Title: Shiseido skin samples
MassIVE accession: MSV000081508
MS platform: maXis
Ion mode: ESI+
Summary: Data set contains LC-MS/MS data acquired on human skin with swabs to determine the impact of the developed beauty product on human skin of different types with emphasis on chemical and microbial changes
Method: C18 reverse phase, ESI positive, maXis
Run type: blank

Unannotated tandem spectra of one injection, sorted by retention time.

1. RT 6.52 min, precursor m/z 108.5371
{87.003,139 88.022,999 97.009,449 97.032,999}

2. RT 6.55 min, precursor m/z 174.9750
{139.949,968 156.961,814 156.977,999}

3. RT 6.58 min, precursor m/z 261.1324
{184.940,218 185.099,116 194.906,163 234.897,39 239.132,146 243.110,109 248.944,164 251.909,200 251.933,171 257.949,194 259.113,77 261.130,999}

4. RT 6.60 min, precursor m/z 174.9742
{130.035,141 132.035,100 148.048,130 174.972,999}

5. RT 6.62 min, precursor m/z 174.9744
{104.018,28 138.944,90 153.051,145 156.964,92 174.971,999}

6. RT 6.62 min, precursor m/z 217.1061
{175.098,394 184.968,264 201.120,239 203.127,218 217.104,999}

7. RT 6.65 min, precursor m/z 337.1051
{175.111,820 232.853,500 240.901,688 266.235,170 272.874,669 279.235,518 279.886,867 303.126,151 317.180,311 329.931,236 332.214,999 335.196,857 335.268,641}

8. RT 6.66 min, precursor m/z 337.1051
{168.108,52 191.218,52 193.931,52 223.882,333 235.165,168 276.178,211 297.885,159 308.908,171 330.864,142 337.104,999}

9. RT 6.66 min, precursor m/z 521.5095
{250.930,201 299.930,236 324.333,245 329.062,188 349.871,182 349.901,209 360.950,228 372.810,236 387.840,186 389.832,230 395.994,180 467.925,190 498.490,999 499.001,453 501.282,190 501.523,194 507.499,763 516.508,176}

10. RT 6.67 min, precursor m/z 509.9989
{247.932,190 250.905,313 368.836,224 372.769,198 420.876,224 429.815,170 444.839,266 452.782,172 454.941,198 460.834,190 486.804,360 494.832,190 498.490,449 499.002,569 499.156,219 499.576,206 507.498,999 507.828,253}

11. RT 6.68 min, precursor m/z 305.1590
{211.801,41 239.108,193 256.916,165 286.293,126 305.161,999}

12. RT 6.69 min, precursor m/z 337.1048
{109.102,118 134.035,32 200.085,61 235.859,157 242.860,129 254.873,270 261.880,198 274.880,46 279.053,100 285.899,38 291.143,107 306.902,256 308.867,150 310.903,130 317.692,163 327.878,139 330.932,109 337.103,999}

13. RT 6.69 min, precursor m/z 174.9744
{156.963,970 162.975,999}

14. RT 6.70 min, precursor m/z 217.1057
{123.053,240 174.974,280 175.030,160 195.042,221 200.931,196 217.104,999}

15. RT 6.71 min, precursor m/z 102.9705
{84.960,999 88.020,100 91.068,266 101.022,190 102.969,438}

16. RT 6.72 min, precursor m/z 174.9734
{126.954,151 132.038,97 156.982,184 174.972,999}

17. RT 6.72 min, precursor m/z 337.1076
{159.114,570 195.145,702 212.918,531 219.157,757 252.118,999 258.870,734 270.105,960 282.077,453 300.900,226 308.910,718 311.209,453 326.893,624 335.259,304}

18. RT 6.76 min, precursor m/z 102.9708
{84.960,999 88.024,209 89.023,126}

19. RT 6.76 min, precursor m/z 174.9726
{130.036,139 156.041,113 174.973,999}

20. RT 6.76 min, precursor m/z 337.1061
{166.081,796 220.889,704 246.978,632 270.238,806 285.858,999 294.116,561 310.904,602 327.093,234}

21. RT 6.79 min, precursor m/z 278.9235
{166.059,376 193.942,596 198.901,321 207.874,325 230.923,614 237.063,252 239.942,527 242.903,467 252.002,142 266.957,339 267.906,183 268.965,408 269.925,999 270.921,481}

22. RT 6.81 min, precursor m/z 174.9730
{81.037,168 97.990,125 127.145,175 131.952,33 150.955,161 156.960,196 165.065,236 167.047,218 174.973,999}

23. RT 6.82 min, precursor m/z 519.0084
{229.921,208 263.157,122 321.933,125 339.983,118 354.366,125 385.248,129 390.273,129 404.477,131 436.793,180 451.491,237 470.836,139 473.806,174 498.503,633 507.494,999 507.989,295 508.501,165 509.971,167 509.997,129}

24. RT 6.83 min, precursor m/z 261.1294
{96.978,17 114.053,90 119.086,82 176.912,102 233.895,82 236.869,82 242.945,73 243.178,51 259.148,29 261.131,999}

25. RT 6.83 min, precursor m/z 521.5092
{230.014,191 247.927,257 250.913,248 285.033,221 350.405,380 371.949,246 411.198,221 428.485,199 434.830,207 451.492,314 454.937,535 498.489,712 499.510,243 499.651,194 507.505,999 508.008,360 508.490,317 520.008,199}

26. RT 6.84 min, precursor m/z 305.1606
{233.903,999 279.888,305 300.774,379 301.040,250 301.290,231}

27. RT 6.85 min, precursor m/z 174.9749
{141.948,141 154.952,57 156.983,134 157.959,207 174.976,999}

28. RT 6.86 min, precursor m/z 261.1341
{123.013,176 131.100,176 159.182,176 184.105,852 203.048,637 221.147,999}

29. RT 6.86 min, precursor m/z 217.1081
{84.959,926 134.070,772 144.961,951 162.938,479 176.111,999}

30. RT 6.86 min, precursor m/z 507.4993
{144.067,167 308.834,174 330.961,132 365.358,203 369.872,130 373.310,174 406.652,192 417.773,203 418.869,140 424.826,180 437.437,252 452.789,174 478.481,180 498.485,415 498.596,199 498.990,156 505.287,156 507.496,999}

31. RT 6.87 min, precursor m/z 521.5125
{150.970,175 266.944,151 292.915,154 304.923,124 339.935,123 349.899,180 386.462,119 418.844,121 429.343,115 431.500,139 434.775,127 451.958,139 498.498,438 507.006,149 507.496,999 507.991,269 509.535,115 516.567,134}

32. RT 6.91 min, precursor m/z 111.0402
{74.976,471 88.022,584 89.025,463 97.032,999 97.972,298 109.035,493}

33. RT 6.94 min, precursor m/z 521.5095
{262.924,242 266.924,224 272.926,258 292.896,311 313.876,224 395.485,518 395.760,268 422.777,216 427.770,252 438.788,291 489.814,268 498.495,598 498.672,211 503.133,301 504.240,247 507.497,999 508.006,206 519.521,301}

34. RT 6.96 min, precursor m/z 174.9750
{138.973,677 148.049,530 163.964,999 172.963,191}

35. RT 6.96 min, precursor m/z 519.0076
{219.959,246 226.971,200 229.912,189 325.313,257 332.900,302 395.433,305 413.923,186 420.351,262 432.952,221 435.766,194 487.324,281 498.495,632 498.982,394 507.493,999 507.542,189 508.096,286 509.998,219 519.015,486}

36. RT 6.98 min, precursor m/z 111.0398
{79.017,623 79.051,34 88.023,999 90.993,28 91.082,84 92.091,64 93.955,125 97.030,830 97.129,46 100.981,123 106.926,54}

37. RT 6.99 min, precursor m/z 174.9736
{156.983,182 172.974,208 174.973,999}

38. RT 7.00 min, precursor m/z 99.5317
{79.016,335 88.022,999 97.027,957 98.008,213}

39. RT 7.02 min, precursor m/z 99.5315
{79.019,168 82.012,47 88.023,999 91.028,149 97.028,542 97.129,57 98.022,75}

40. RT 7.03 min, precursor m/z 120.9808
{84.658,112 84.960,999 85.220,71 99.533,144 100.508,55 102.969,276 108.537,129 117.631,26 120.980,810}

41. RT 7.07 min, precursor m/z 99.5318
{79.018,999 79.048,213 82.013,300 88.023,671 89.025,468 97.983,129}

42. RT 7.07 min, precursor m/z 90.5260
{79.019,366 88.024,999}

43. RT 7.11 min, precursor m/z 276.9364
{152.081,369 188.980,292 194.907,414 209.060,382 212.917,738 230.926,369 233.909,454 248.951,50 249.941,230 250.931,347 257.962,230 257.979,310 266.948,999 268.911,95 269.235,166 276.940,391}

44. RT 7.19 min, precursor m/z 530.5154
{250.908,426 271.932,765 297.187,301 316.999,205 319.923,318 369.801,305 386.476,334 396.876,527 431.844,196 467.000,263 471.476,268 498.491,999 507.491,380 507.997,226 516.516,293 516.765,259 519.017,259 520.837,201}

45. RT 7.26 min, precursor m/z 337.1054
{254.870,164 270.924,23 277.212,92 297.894,254 302.872,109 310.373,104 315.388,83 326.920,61 335.218,34 337.106,999}

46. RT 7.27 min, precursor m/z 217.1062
{105.032,268 195.215,288 200.905,149 217.106,999}

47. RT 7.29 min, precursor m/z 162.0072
{84.961,201 102.970,155 120.978,330 143.996,999 162.008,785}

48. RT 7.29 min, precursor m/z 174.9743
{108.945,208 172.966,195 174.971,999}

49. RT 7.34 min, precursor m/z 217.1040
{174.966,269 192.991,181 211.073,223 217.104,999}

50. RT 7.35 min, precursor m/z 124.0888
{106.961,98 124.086,999}

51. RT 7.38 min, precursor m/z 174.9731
{130.034,58 148.052,160 155.935,196 156.956,177 157.056,51 158.974,123 174.971,999}

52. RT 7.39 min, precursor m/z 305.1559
{184.892,321 236.768,321 257.910,999}

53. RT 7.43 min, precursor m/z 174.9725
{86.907,62 88.932,62 114.070,356 131.086,329 138.955,308 156.964,630 161.058,346 163.955,89 174.971,999}

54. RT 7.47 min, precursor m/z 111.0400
{86.939,110 88.023,999 91.028,154 97.011,133 97.032,230 99.010,164 100.958,76 101.013,37}

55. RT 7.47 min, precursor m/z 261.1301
{202.948,100 206.923,119 242.922,86 261.130,999}

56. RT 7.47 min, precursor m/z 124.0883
{88.990,110 124.087,999}

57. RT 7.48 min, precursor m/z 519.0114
{243.930,77 308.887,85 355.858,565 359.313,77 393.293,225 453.952,442 476.830,332 480.753,276 498.508,544 498.791,247 500.796,310 506.565,383 507.493,999 508.001,247}

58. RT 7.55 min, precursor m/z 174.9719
{96.090,228 130.038,341 132.038,380 174.971,999}

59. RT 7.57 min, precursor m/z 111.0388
{88.025,999 91.024,597 97.011,475 97.030,443 100.034,746}

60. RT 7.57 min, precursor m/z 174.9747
{156.957,256 174.975,999}

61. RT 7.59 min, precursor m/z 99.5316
{79.017,174 88.002,251 88.023,752 88.198,162 88.238,263 90.525,999 91.382,186 99.529,380}

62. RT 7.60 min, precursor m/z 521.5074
{232.936,305 245.894,211 247.934,189 287.083,200 300.912,275 312.965,415 329.978,350 330.369,385 415.907,222 427.830,419 451.996,313 454.973,320 483.084,362 490.150,271 498.492,999 501.800,215 508.513,264 516.510,713}

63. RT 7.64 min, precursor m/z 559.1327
{271.229,106 274.893,146 304.870,148 396.998,151 403.857,112 406.853,97 436.841,119 444.880,91 468.837,119 471.858,84 485.330,139 510.608,40 522.464,55 522.554,72 534.990,111 559.137,999}

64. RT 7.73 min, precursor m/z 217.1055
{112.969,370 140.140,57 197.989,358 200.929,137 217.103,999}

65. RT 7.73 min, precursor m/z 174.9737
{156.963,317 174.972,999}

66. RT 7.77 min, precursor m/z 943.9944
{286.982,46 511.218,25 564.323,38 564.730,39 584.852,42 657.982,42 713.585,38 743.580,52 767.542,54 774.832,45 776.180,40 776.623,29 782.429,32 812.594,25 829.138,30 872.567,39 891.600,23 943.995,999}

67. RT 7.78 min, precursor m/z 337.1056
{109.105,182 163.186,166 244.011,47 278.897,226 331.907,47 335.186,145 337.104,999}

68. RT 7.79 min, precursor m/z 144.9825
{84.959,241 121.965,999 142.983,521 144.986,372}

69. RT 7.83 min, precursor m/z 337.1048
{132.987,137 133.971,147 164.902,203 227.937,218 289.090,231 294.210,208 320.174,180 326.932,127 335.176,238 335.205,188 337.101,999}

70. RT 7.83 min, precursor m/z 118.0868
{118.084,999}

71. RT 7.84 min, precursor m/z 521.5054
{130.094,270 157.116,375 248.013,150 358.890,341 395.477,350 398.848,179 451.484,304 458.848,179 492.726,121 498.488,999 498.574,54 498.604,96 507.499,312 507.997,296 508.515,308 510.817,117 519.364,304 519.510,250}

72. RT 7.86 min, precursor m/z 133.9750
{93.072,399 115.964,487 118.966,348 133.975,999}

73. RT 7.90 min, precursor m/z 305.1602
{126.101,126 269.076,134 305.159,999}

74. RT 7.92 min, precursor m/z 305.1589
{158.042,40 220.866,95 281.910,163 283.894,97 305.157,999}
